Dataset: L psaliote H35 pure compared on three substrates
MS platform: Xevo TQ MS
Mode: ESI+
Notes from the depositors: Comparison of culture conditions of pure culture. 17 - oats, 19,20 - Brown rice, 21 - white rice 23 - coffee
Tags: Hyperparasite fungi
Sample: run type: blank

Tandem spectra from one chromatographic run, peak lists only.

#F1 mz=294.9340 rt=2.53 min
69.0666: 0.09
120.0646: 0.08
133.8764: 0.08
173.8698: 0.31
180.8607: 0.09
194.0038: 0.08
194.9680: 0.20
195.0890: 0.10
213.0186: 0.14
213.8911: 0.12
217.8678: 0.11
236.9838: 0.08
237.0506: 0.14
256.2626: 1.00
257.2681: 0.12
258.0113: 0.10
279.0471: 0.09
279.1068: 0.08
281.0478: 0.18

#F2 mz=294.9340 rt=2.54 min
133.1049: 0.10
162.9365: 0.09
166.9189: 0.10
167.0379: 0.12
172.8631: 0.09
173.8663: 0.10
177.8803: 0.09
178.9965: 0.08
199.0495: 0.11
199.1172: 0.08
209.0724: 0.11
212.0060: 0.21
212.8802: 0.10
212.9619: 0.12
213.8837: 0.17
214.9105: 0.15
217.8588: 0.17
233.0628: 0.15
236.1331: 0.09
237.0533: 0.16
251.0516: 0.17
255.0732: 0.12
256.2608: 1.00
257.0331: 0.17
257.2664: 0.20
266.0699: 0.09
281.0509: 0.22
282.0525: 0.09

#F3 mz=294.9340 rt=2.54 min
95.0182: 0.07
133.1054: 0.10
135.8700: 0.08
143.8559: 0.09
143.8812: 0.12
167.0097: 0.06
170.9103: 0.07
171.8739: 0.07
172.8632: 0.09
173.8715: 0.16
182.0202: 0.06
185.9422: 0.08
206.9632: 0.06
207.0500: 0.08
210.0938: 0.07
213.8861: 0.16
214.0022: 0.06
240.0486: 0.07
249.0400: 0.11
253.8398: 0.10
254.8824: 0.06
255.0657: 0.10
256.2594: 1.00
257.0706: 0.08
257.2534: 0.07
265.0246: 0.06
265.1497: 0.07
281.0440: 0.07

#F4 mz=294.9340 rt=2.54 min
126.9866: 0.08
128.0070: 0.07
130.9792: 0.11
136.8853: 0.07
172.8603: 0.10
176.0177: 0.11
191.0929: 0.10
201.0591: 0.07
206.0682: 0.14
207.8329: 0.07
213.8865: 0.11
215.8762: 0.10
217.8584: 0.16
218.9937: 0.10
249.0443: 0.12
254.0117: 0.07
254.8712: 0.10
254.8989: 0.11
254.9582: 0.07
255.0000: 0.08
255.0739: 0.13
256.2660: 1.00
256.2986: 0.20
257.0254: 0.10
257.1357: 0.07
257.2684: 0.22
276.1271: 0.16
277.2145: 0.08

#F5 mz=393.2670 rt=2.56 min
153.0702: 0.14
155.9910: 0.20
156.9947: 0.17
157.9993: 0.17
162.0815: 0.24
200.0377: 0.14
200.9816: 0.34
211.0798: 0.16
222.1029: 0.21
251.1558: 0.15
267.1746: 0.36
268.1816: 0.70
268.9179: 0.15
269.1859: 0.58
278.9411: 0.16
282.0984: 0.18
310.9108: 0.15
311.1654: 1.00
313.1021: 0.30
313.2056: 0.20
314.9578: 0.25
323.0057: 0.15
353.1757: 0.20
354.1448: 0.20
355.9791: 0.14
375.1780: 0.14
377.3282: 0.14
388.1158: 0.15

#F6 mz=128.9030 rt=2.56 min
58.0420: 0.50
104.0473: 0.57
112.0371: 1.00

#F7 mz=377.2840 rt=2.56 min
69.0710: 0.10
109.1022: 0.17
151.1409: 0.13
154.0061: 0.11
184.0242: 0.13
194.0855: 0.12
197.1365: 0.17
223.1465: 0.10
236.1544: 0.11
238.0677: 0.13
240.0798: 0.12
244.9043: 0.14
250.1734: 0.46
251.0793: 0.25
251.1806: 0.50
252.1800: 0.18
253.1793: 0.13
265.2019: 0.11
266.0965: 0.13
276.9680: 0.29
321.0473: 0.10
333.1456: 0.16
334.1615: 0.26
335.1677: 1.00
336.1732: 0.53
337.1790: 0.47
338.1770: 0.11
361.2827: 0.17

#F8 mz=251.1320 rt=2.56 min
93.0708: 0.29
96.9600: 0.52
98.9564: 0.38
107.0865: 0.32
149.0903: 0.34
149.9101: 0.83
157.0985: 0.39
166.9207: 0.39
167.9146: 0.31
176.0042: 0.71
179.0069: 0.31
180.0804: 0.31
183.9317: 0.44
190.9360: 0.74
192.9816: 1.00
195.0652: 0.45
195.1172: 0.45
199.9848: 0.35
207.0151: 0.34
209.0187: 0.48
210.9953: 0.49
211.0298: 0.35
211.9898: 0.97
212.0233: 0.30
212.0457: 0.65
232.0773: 0.59
240.1454: 0.34
251.1328: 0.77

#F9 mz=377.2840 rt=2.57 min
155.0867: 0.20
170.0064: 0.09
173.0175: 0.11
183.1123: 0.13
194.0762: 0.09
195.1158: 0.11
197.1384: 0.12
211.1464: 0.17
226.1662: 0.11
250.1714: 0.16
251.1815: 0.60
252.0807: 0.13
252.1855: 0.14
253.1894: 0.15
265.1930: 0.14
293.1231: 0.08
293.2284: 0.09
296.8051: 0.10
297.1154: 0.18
298.1106: 0.09
306.2203: 0.08
333.1612: 0.14
334.1510: 0.11
335.1608: 1.00
336.1686: 0.56
337.1660: 0.14
337.1902: 0.14
356.2813: 0.13

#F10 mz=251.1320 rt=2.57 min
84.9729: 0.15
110.9583: 0.12
145.1039: 0.12
151.0236: 0.10
165.9267: 0.18
167.9142: 0.15
168.8639: 0.12
171.1933: 0.11
176.0025: 0.17
177.0314: 0.21
177.1089: 0.10
190.9356: 0.22
191.0248: 0.18
192.9789: 1.00
192.9900: 0.39
194.9683: 0.17
195.1096: 0.11
205.0102: 0.10
208.9424: 0.14
209.1346: 0.11
210.0253: 0.14
210.9938: 0.24
211.0289: 0.12
211.1392: 0.13
212.1426: 0.24
213.0703: 0.11
236.1631: 0.13
251.1283: 0.41

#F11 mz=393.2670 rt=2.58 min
132.0861: 0.25
156.9978: 0.59
157.1002: 0.34
166.8930: 0.34
179.0366: 0.47
200.9790: 0.43
200.9924: 0.27
201.9023: 0.26
202.9849: 0.27
221.1360: 0.33
250.1663: 0.28
265.8781: 0.27
267.1743: 0.27
268.1779: 1.00
269.1860: 0.71
284.1464: 0.33
295.0966: 0.33
297.9287: 0.67
309.1123: 0.27
311.1308: 0.42
311.1591: 0.64
311.1794: 0.72
333.1245: 0.29
355.1571: 0.32
367.2997: 0.31
368.0179: 0.27
377.3206: 0.48
379.0081: 0.29

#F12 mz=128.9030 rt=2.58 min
112.0355: 1.00
117.9653: 0.93

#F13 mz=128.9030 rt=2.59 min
113.9651: 1.00

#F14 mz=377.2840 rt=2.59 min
109.0974: 0.09
111.9988: 0.09
143.0806: 0.11
155.0878: 0.19
155.9856: 0.22
157.1022: 0.10
159.1138: 0.09
194.0739: 0.09
195.1160: 0.10
197.1304: 0.09
251.1816: 0.55
252.1781: 0.09
253.1884: 0.20
265.1976: 0.14
280.1143: 0.09
280.9137: 0.11
297.1170: 0.13
332.1376: 0.10
333.1501: 0.11
334.1580: 0.09
335.0638: 0.10
335.1618: 1.00
335.1930: 0.19
336.1582: 0.13
336.1735: 0.23
337.1805: 0.25
338.1749: 0.08
361.2751: 0.09

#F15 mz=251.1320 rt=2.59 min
135.9711: 0.37
154.9079: 0.40
164.9805: 0.49
167.8572: 0.38
167.9136: 0.48
168.1119: 0.39
169.9977: 0.43
182.9782: 0.46
183.9337: 0.58
192.0643: 0.34
192.9637: 0.34
192.9846: 0.92
193.0434: 0.34
193.9960: 0.50
194.9494: 0.34
195.1139: 0.41
201.0446: 1.00
202.0185: 0.40
207.1161: 0.60
209.0333: 0.41
212.1362: 0.74
212.9856: 0.43
213.0288: 0.58
213.1436: 0.53
216.9167: 0.74
233.1535: 0.39
234.1094: 0.36
251.1331: 0.46

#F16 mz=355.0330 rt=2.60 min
97.9697: 0.10
110.0438: 0.09
139.9623: 0.12
156.9805: 0.11
164.8727: 0.10
164.9476: 0.15
172.9652: 0.11
173.0264: 0.18
183.2233: 0.19
184.1970: 0.09
208.9081: 0.12
210.8851: 0.21
215.9908: 0.09
240.8336: 0.10
241.0509: 0.10
252.0541: 0.15
254.8674: 1.00
255.8690: 0.23
258.1285: 0.09
272.8793: 0.12
288.7304: 0.11
298.2009: 0.12
299.2149: 0.10
315.2310: 0.23
325.9671: 0.12
341.0246: 0.11

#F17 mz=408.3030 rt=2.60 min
113.9736: 0.15
166.9412: 0.11
170.0028: 0.38
199.0305: 0.16
212.0492: 0.40
240.0837: 0.28
253.0821: 0.15
267.1026: 0.25
268.1172: 0.18
282.1158: 0.15
283.2023: 0.15
319.7802: 0.17
323.2003: 0.24
325.1437: 0.16
327.1436: 0.11
327.2073: 0.75
328.1954: 0.11
328.2144: 0.12
328.9238: 0.18
335.1578: 0.13
345.2294: 0.19
351.2159: 0.11
367.0277: 0.12
368.2349: 1.00
369.2070: 0.16
369.2407: 0.20
370.2636: 0.15
375.3116: 0.13

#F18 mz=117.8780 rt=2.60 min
59.0697: 1.00
93.0352: 0.53
104.0547: 0.60

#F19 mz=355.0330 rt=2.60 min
103.0784: 0.15
154.0955: 0.11
164.8729: 0.22
168.8670: 0.11
169.8760: 0.09
200.8954: 0.11
210.8759: 0.17
218.0096: 0.12
230.0812: 0.11
230.8859: 0.20
237.9289: 0.09
254.8695: 1.00
257.8997: 0.09
258.8626: 0.17
266.9986: 0.20
272.8825: 0.39
273.8815: 0.13
275.0754: 0.16
285.0313: 0.09
295.8866: 0.12
305.8954: 0.09
313.9410: 0.10
315.0858: 0.09
315.2557: 0.11
316.0771: 0.15
316.9084: 0.10
335.1640: 0.09
352.1282: 0.11

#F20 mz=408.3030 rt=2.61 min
86.0977: 0.21
139.9869: 0.19
155.9865: 0.37
170.0063: 0.19
184.0198: 0.28
198.0315: 0.55
212.0297: 0.27
212.0444: 0.64
227.0620: 0.35
240.0810: 0.45
254.0953: 0.26
268.1132: 0.18
283.1382: 0.18
305.9363: 0.16
309.1491: 0.19
310.1614: 0.17
323.1756: 0.23
323.2901: 0.17
327.2126: 0.64
329.9985: 0.20
338.9933: 0.18
345.2222: 0.16
368.2399: 1.00
368.7296: 0.21
369.2400: 0.28
370.9722: 0.17
371.0396: 0.16
393.3242: 0.16

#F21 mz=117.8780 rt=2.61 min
77.0426: 0.54
90.0372: 1.00
96.0071: 0.20

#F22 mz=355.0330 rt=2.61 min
157.9993: 0.15
158.0464: 0.13
164.8720: 0.26
169.9982: 0.12
182.8793: 0.13
207.8331: 0.14
211.1478: 0.17
225.0200: 0.17
233.8334: 0.12
237.9000: 0.19
243.9822: 0.13
254.8710: 1.00
255.8619: 0.19
255.8756: 0.32
266.9919: 0.20
268.9723: 0.12
272.1104: 0.16
272.8815: 0.34
275.8849: 0.14
289.8281: 0.15
295.8829: 0.12
313.0938: 0.13
315.1236: 0.13
317.2641: 0.20
319.8967: 0.16
339.1636: 0.15
340.2412: 0.23
341.0232: 0.21

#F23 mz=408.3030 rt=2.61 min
113.9753: 0.25
141.9722: 0.36
142.0047: 0.17
155.9854: 0.44
170.0018: 0.25
170.9999: 0.19
184.0194: 0.60
198.0313: 0.21
212.0462: 0.34
226.0623: 0.51
240.0807: 0.27
256.8846: 0.19
280.1060: 0.19
305.0199: 0.18
310.1499: 0.19
310.1655: 0.20
311.1660: 0.33
321.0148: 0.24
325.1329: 0.22
325.1493: 0.36
325.1941: 0.43
326.1535: 0.31
327.2143: 1.00
328.1774: 0.23
368.2245: 0.51
368.2391: 0.96
369.2333: 0.76
397.3787: 0.18

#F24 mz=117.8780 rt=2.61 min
61.0115: 1.00
77.0402: 0.57
90.0368: 0.89
91.0353: 0.57
91.0589: 0.87
104.0589: 0.40

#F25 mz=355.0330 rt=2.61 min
164.8739: 0.09
165.8719: 0.09
181.9265: 0.11
183.9982: 0.13
195.0786: 0.11
210.8796: 0.08
213.0842: 0.10
226.0499: 0.12
254.8693: 1.00
255.8679: 0.32
256.8623: 0.11
257.8769: 0.10
262.9232: 0.17
265.8752: 0.09
267.0099: 0.09
271.0907: 0.10
272.8806: 0.12
277.0791: 0.13
281.1954: 0.10
297.8192: 0.08
311.2538: 0.17
313.9097: 0.13
314.0833: 0.09
315.0900: 0.11
316.0369: 0.08
317.0481: 0.13
338.1540: 0.12
341.0209: 0.16

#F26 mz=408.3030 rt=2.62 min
155.9847: 0.21
170.0055: 0.30
171.0105: 0.11
184.0195: 0.16
194.0728: 0.16
198.0262: 0.22
226.0600: 0.15
226.0694: 0.18
252.0768: 0.23
253.0892: 0.12
268.1034: 0.16
296.9543: 0.16
309.1350: 0.12
310.7951: 0.20
310.8099: 0.11
325.1436: 0.47
325.1888: 0.11
325.8568: 0.13
327.2051: 0.29
327.2226: 0.25
328.1683: 0.15
328.2134: 0.14
349.1884: 0.14
351.2167: 0.15
365.9424: 0.13
367.1617: 0.14
368.2370: 1.00
369.2466: 0.19

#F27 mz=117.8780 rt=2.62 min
58.0643: 1.00
61.0147: 0.85
77.0393: 0.83
90.8662: 0.59

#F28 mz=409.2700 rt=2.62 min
83.9425: 0.32
90.0900: 0.51
108.9806: 0.38
141.9711: 0.30
154.0372: 0.31
169.9999: 0.47
176.9265: 0.30
184.0140: 0.73
184.0242: 0.35
185.0239: 0.33
211.1470: 0.48
212.0461: 0.32
212.0588: 0.44
226.0625: 0.59
240.0827: 0.46
254.0946: 0.27
255.1041: 0.30
267.1839: 0.31
282.1316: 0.32
303.1376: 0.30
327.1531: 0.57
327.2116: 0.78
330.0143: 0.34
330.1542: 0.50
345.2185: 0.33
368.2386: 1.00
369.2485: 0.74
370.1953: 0.32

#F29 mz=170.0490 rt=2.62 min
55.9344: 0.04
71.9272: 0.13
86.0170: 0.03
88.9815: 0.15
89.9378: 0.12
96.9604: 1.00
97.0769: 0.04
97.9640: 0.05
112.9553: 0.48
113.9605: 0.05
114.9689: 0.10
128.9506: 0.69
129.9523: 0.04
129.9978: 0.09
130.0071: 0.05
130.0170: 0.06
130.9671: 0.48
137.9860: 0.03
143.0838: 0.04
147.0238: 0.03
153.0540: 0.08
154.0820: 0.04

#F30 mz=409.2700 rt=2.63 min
141.9706: 0.13
155.9866: 0.12
159.9846: 0.09
170.0030: 0.29
184.0201: 0.10
212.0469: 0.12
226.0684: 0.28
240.0774: 0.35
240.1854: 0.15
241.0757: 0.12
253.1953: 0.10
271.9830: 0.13
299.1816: 0.10
310.1631: 0.13
311.8176: 0.14
321.1645: 0.11
327.1375: 0.13
327.2129: 0.53
335.1544: 0.13
352.9659: 0.11
365.3364: 0.10
368.2345: 1.00
368.2754: 0.21
369.2029: 0.21
369.2405: 0.11
371.1846: 0.17
372.1719: 0.10
393.3240: 0.16

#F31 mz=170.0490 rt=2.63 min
70.9435: 0.03
70.9564: 0.06
71.9268: 0.07
71.9325: 0.03
78.9967: 0.05
88.9834: 0.02
89.9403: 0.38
90.9394: 0.05
96.9616: 1.00
97.9634: 0.05
103.0181: 0.02
112.9560: 0.44
113.9674: 0.10
114.9704: 0.04
123.0438: 0.03
128.9509: 0.62
128.9733: 0.03
129.0149: 0.04
130.0089: 0.28
130.0167: 0.06
130.9657: 0.36
131.9663: 0.02
132.0131: 0.03
135.8593: 0.03
137.9860: 0.04
151.0447: 0.03
153.0687: 0.04
156.0406: 0.03

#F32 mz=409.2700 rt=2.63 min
109.9801: 0.21
141.9708: 0.24
155.9816: 0.40
155.9922: 0.34
170.0063: 0.52
182.0747: 0.19
184.0197: 1.00
211.0012: 0.20
212.0512: 0.46
226.0666: 0.43
240.0795: 0.44
267.1780: 0.25
268.1055: 0.48
299.1488: 0.27
308.1453: 0.19
313.3004: 0.28
325.1432: 0.24
325.1867: 0.26
327.2094: 0.70
328.1238: 0.19
328.2169: 0.20
339.1733: 0.20
345.2172: 0.20
350.0260: 0.35
368.2364: 0.91
369.1888: 0.27
369.2460: 0.33
395.3664: 0.27

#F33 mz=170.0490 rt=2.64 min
55.9365: 0.03
70.9626: 0.04
71.9281: 0.06
78.9940: 0.05
87.9459: 0.04
88.9813: 0.04
89.9388: 0.25
93.0575: 0.03
94.9688: 0.03
96.9620: 1.00
97.9586: 0.02
98.9609: 0.03
112.9562: 0.41
113.9647: 0.09
114.9729: 0.04
127.9681: 0.07
128.9513: 0.76
129.9535: 0.08
130.0096: 0.08
130.9454: 0.02
130.9660: 0.23
131.9194: 0.02
136.9835: 0.04
143.0879: 0.03
146.1024: 0.04
152.1120: 0.03
153.0513: 0.08
156.0952: 0.05

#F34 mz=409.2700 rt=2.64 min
141.0825: 0.13
141.9723: 0.20
156.9783: 0.10
170.0029: 0.17
184.0178: 0.27
198.0317: 0.28
212.0491: 0.13
227.0712: 0.11
240.0812: 0.13
250.1456: 0.14
254.0966: 0.13
281.1272: 0.22
282.1238: 0.18
283.2034: 0.10
297.1597: 0.12
301.1444: 0.10
308.1473: 0.15
308.1734: 0.15
314.9171: 0.12
325.2003: 0.13
327.2068: 0.59
328.1701: 0.18
328.2137: 0.19
345.2121: 0.16
351.2076: 0.16
354.0415: 0.13
368.2361: 1.00
369.2362: 0.22

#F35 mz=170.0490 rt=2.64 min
55.9328: 0.04
55.9406: 0.02
56.0148: 0.02
71.9288: 0.09
78.9963: 0.04
86.0164: 0.03
86.0244: 0.04
88.9814: 0.10
89.0180: 0.03
89.9398: 0.25
96.9615: 1.00
97.9595: 0.03
109.9634: 0.03
111.9792: 0.02
112.9560: 0.39
113.9620: 0.04
114.9740: 0.02
127.9708: 0.02
128.9506: 0.41
129.0141: 0.04
129.9537: 0.07
130.0103: 0.28
130.9671: 0.36
131.9241: 0.02
136.8353: 0.03
141.0705: 0.04
151.0457: 0.02
157.9989: 0.04

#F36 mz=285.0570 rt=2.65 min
133.1046: 0.33
137.8810: 0.36
138.9828: 0.25
141.0472: 0.30
141.9576: 0.27
154.0010: 0.25
165.9135: 0.47
177.0620: 0.28
181.0660: 0.26
183.0351: 0.39
184.8616: 0.26
188.9034: 0.60
202.8636: 0.35
206.0029: 0.38
206.0210: 0.30
206.0479: 0.31
214.8915: 0.83
216.8539: 0.37
225.0118: 0.26
225.8655: 1.00
243.8803: 0.24
243.8916: 0.55
243.9718: 1.00
243.9966: 0.27
244.0095: 0.25
248.0590: 0.28
268.9840: 0.64
270.9601: 0.29

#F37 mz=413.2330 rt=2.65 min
163.1375: 1.00
183.0642: 0.65
184.0197: 0.57
220.0599: 0.63
226.0492: 0.44
230.9052: 0.46
230.9943: 0.59
269.7198: 0.65
287.8150: 0.75
301.1445: 0.61
311.0049: 0.61
313.8333: 0.53
317.9394: 0.49
324.0424: 0.52
325.1338: 0.53
326.9702: 0.63
331.0513: 0.51
331.9594: 0.86
331.9978: 0.51
332.9643: 0.46
334.8388: 0.47
335.0148: 0.47
335.1602: 0.46
348.1508: 0.72
355.2230: 0.72
355.2476: 0.44
375.3400: 0.57
376.0192: 0.63

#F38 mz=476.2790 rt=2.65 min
77.0553: 0.21
89.0611: 1.00
131.0721: 0.19
133.0809: 0.46
133.0913: 0.33
177.1082: 0.30
177.1204: 0.29
226.9223: 0.20
227.0660: 0.39
240.0915: 0.22
252.8472: 0.18
288.0861: 0.21
295.0280: 0.22
302.9162: 0.20
322.8084: 0.43
327.0584: 0.36
346.0218: 0.24
351.8617: 0.23
353.1004: 0.19
371.9643: 0.29
395.7695: 0.26
415.2521: 0.52
435.2950: 0.35
459.2627: 0.56
459.2882: 0.52
460.2788: 0.46
460.2988: 0.23
462.3085: 0.31

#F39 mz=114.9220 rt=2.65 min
58.0664: 0.87
59.0698: 1.00

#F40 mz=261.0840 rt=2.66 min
95.0823: 0.39
105.0691: 0.26
133.0042: 0.48
136.9156: 0.28
136.9265: 0.31
137.9627: 0.45
151.9261: 0.80
159.0164: 0.38
164.9014: 0.25
165.9682: 0.29
168.0287: 0.41
177.0049: 0.43
178.9666: 0.62
180.9650: 0.45
180.9947: 0.62
182.8948: 0.29
182.9736: 0.48
190.1457: 0.41
196.0501: 0.37
205.8930: 0.32
205.9097: 0.32
219.0563: 0.89
219.9895: 0.30
220.1413: 1.00
223.0628: 0.52
224.0362: 0.27
225.8642: 0.48
235.1851: 0.37

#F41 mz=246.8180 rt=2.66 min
123.1075: 0.26
124.0847: 0.30
149.9075: 0.43
151.1149: 0.28
158.9123: 0.26
160.9642: 0.50
166.9631: 0.46
166.9809: 0.36
167.9186: 0.42
167.9625: 0.36
168.9074: 0.73
174.0000: 0.40
184.9387: 0.35
187.0284: 0.42
187.8991: 0.35
188.9017: 0.63
190.9329: 0.96
191.0284: 0.33
192.9788: 0.29
193.1022: 0.32
201.0442: 1.00
206.9134: 0.39
208.0038: 0.25
208.0340: 0.28
209.0594: 0.27
211.0008: 0.26
222.0379: 0.27
229.0891: 0.42

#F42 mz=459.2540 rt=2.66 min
105.0345: 0.17
170.0705: 0.21
189.1305: 0.27
237.0856: 0.25
274.9637: 0.18
290.8901: 0.17
309.8925: 0.16
320.9690: 0.18
324.8437: 0.16
326.0001: 0.22
333.1056: 0.18
333.8810: 0.24
335.0110: 1.00
339.2072: 0.71
348.1741: 0.16
352.0445: 0.17
355.1451: 0.17
360.9808: 0.19
361.2960: 0.26
373.3228: 0.19
373.8245: 0.19
375.9568: 0.32
376.9562: 0.41
376.9917: 0.26
377.2063: 0.17
379.0096: 0.29
394.9794: 0.25
413.2018: 0.20

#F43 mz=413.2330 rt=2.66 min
83.0909: 0.66
127.9584: 0.44
134.0679: 0.50
217.9360: 0.50
233.9810: 0.47
264.0682: 0.42
296.1470: 0.59
301.1366: 0.50
307.9581: 0.45
313.0320: 0.42
319.9552: 0.53
325.1834: 0.40
326.9408: 0.43
331.9678: 0.96
332.9628: 1.00
332.9892: 0.70
333.0038: 0.58
333.1696: 0.98
335.0101: 0.46
343.9920: 0.82
348.0361: 0.48
349.9663: 0.57
350.0636: 0.45
353.2289: 0.50
353.8771: 0.48
374.1715: 0.48
374.1967: 0.92
374.9730: 0.44

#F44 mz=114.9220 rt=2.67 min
114.0935: 0.29
115.0541: 1.00

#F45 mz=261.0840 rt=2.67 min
119.0201: 0.45
132.9986: 1.00
137.9696: 0.52
138.9643: 0.31
147.9662: 0.31
150.9697: 0.41
151.9201: 0.39
159.0249: 0.37
175.1124: 0.32
176.9259: 0.28
178.9102: 0.46
178.9856: 0.55
180.9539: 0.55
195.9050: 0.39
207.0252: 0.75
215.0295: 0.36
219.0545: 0.87
219.9307: 0.67
219.9922: 0.39
220.0577: 0.51
220.1547: 0.34
222.0131: 0.65
222.0260: 0.34
223.0464: 0.32
223.0647: 0.68
223.9060: 0.39
233.9034: 0.33
249.0617: 0.31

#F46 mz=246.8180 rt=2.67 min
114.9214: 0.36
117.0708: 0.40
159.9756: 0.21
160.9623: 0.23
164.9095: 0.40
167.8562: 0.17
168.9219: 0.25
177.0778: 0.27
188.0187: 0.27
188.9058: 0.35
191.0367: 0.20
192.9808: 1.00
193.1265: 0.26
197.0280: 0.34
201.0499: 0.22
203.0677: 0.24
205.1264: 0.47
206.1258: 0.25
206.9202: 0.47
207.0326: 0.50
207.9785: 0.24
208.1606: 0.18
208.9930: 0.32
209.0086: 0.63
229.0814: 0.26
229.9942: 0.34
232.0729: 0.27
233.1365: 0.20

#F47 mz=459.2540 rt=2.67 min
81.0672: 0.22
200.9908: 0.24
227.9166: 0.21
235.9382: 0.28
263.9702: 0.43
267.9236: 0.21
297.2001: 0.25
304.9738: 0.33
323.9773: 0.33
327.9731: 0.27
331.9265: 0.38
335.0053: 0.52
335.0294: 0.64
339.2009: 0.76
352.1860: 0.31
362.1691: 0.27
364.8978: 0.22
374.0085: 0.25
375.9529: 0.54
376.0284: 0.26
376.9526: 1.00
376.9956: 0.25
377.0308: 0.22
379.0114: 0.32
389.9268: 0.24
398.0456: 0.23
421.3274: 0.67
445.0420: 0.22

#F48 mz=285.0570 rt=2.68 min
55.9643: 0.18
96.9374: 0.14
140.8678: 0.17
157.8789: 0.29
161.9115: 0.21
173.8711: 0.19
184.8629: 0.41
188.9018: 0.18
197.9989: 0.22
201.0011: 0.18
201.8692: 0.17
204.0258: 0.20
205.9111: 0.15
207.0736: 0.19
227.1432: 0.14
229.9071: 0.20
231.9023: 0.23
241.1565: 0.16
242.8814: 0.34
243.1252: 0.16
243.8945: 0.40
244.0093: 0.19
244.0904: 0.17
245.0701: 0.17
246.1698: 0.27
246.9312: 0.16
247.9480: 0.16
268.9788: 1.00

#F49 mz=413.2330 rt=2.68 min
171.0035: 0.38
179.0026: 0.35
199.0255: 0.42
272.0642: 0.35
277.8241: 0.38
285.1475: 0.37
289.0049: 0.39
295.8003: 0.60
298.0055: 0.42
302.1447: 0.33
303.1359: 0.33
308.3416: 0.41
313.0872: 0.33
324.1770: 0.33
326.9327: 0.45
328.1477: 0.37
329.0255: 0.33
331.9582: 1.00
334.0208: 0.90
334.8956: 0.36
334.9836: 0.38
335.1969: 0.39
371.9683: 0.38
373.0545: 0.37
373.1573: 0.42
373.1852: 0.47
379.1664: 0.33
394.3255: 0.56

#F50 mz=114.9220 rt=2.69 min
77.0396: 1.00

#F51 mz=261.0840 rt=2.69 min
114.0902: 0.46
133.0052: 0.66
134.9952: 0.65
137.0954: 0.69
137.9661: 0.76
147.9638: 0.58
151.9204: 0.48
155.0667: 0.52
165.0513: 0.51
168.0324: 0.66
177.0054: 0.43
178.9617: 0.47
178.9757: 0.55
186.0395: 0.47
195.9486: 0.61
196.9200: 0.47
204.9573: 0.57
205.1230: 0.58
219.1556: 0.67
219.9384: 0.49
221.1800: 0.58
222.0179: 0.44
222.1768: 0.59
223.0682: 0.45
223.9163: 0.45
224.0347: 0.58
232.8859: 0.76
246.2246: 1.00
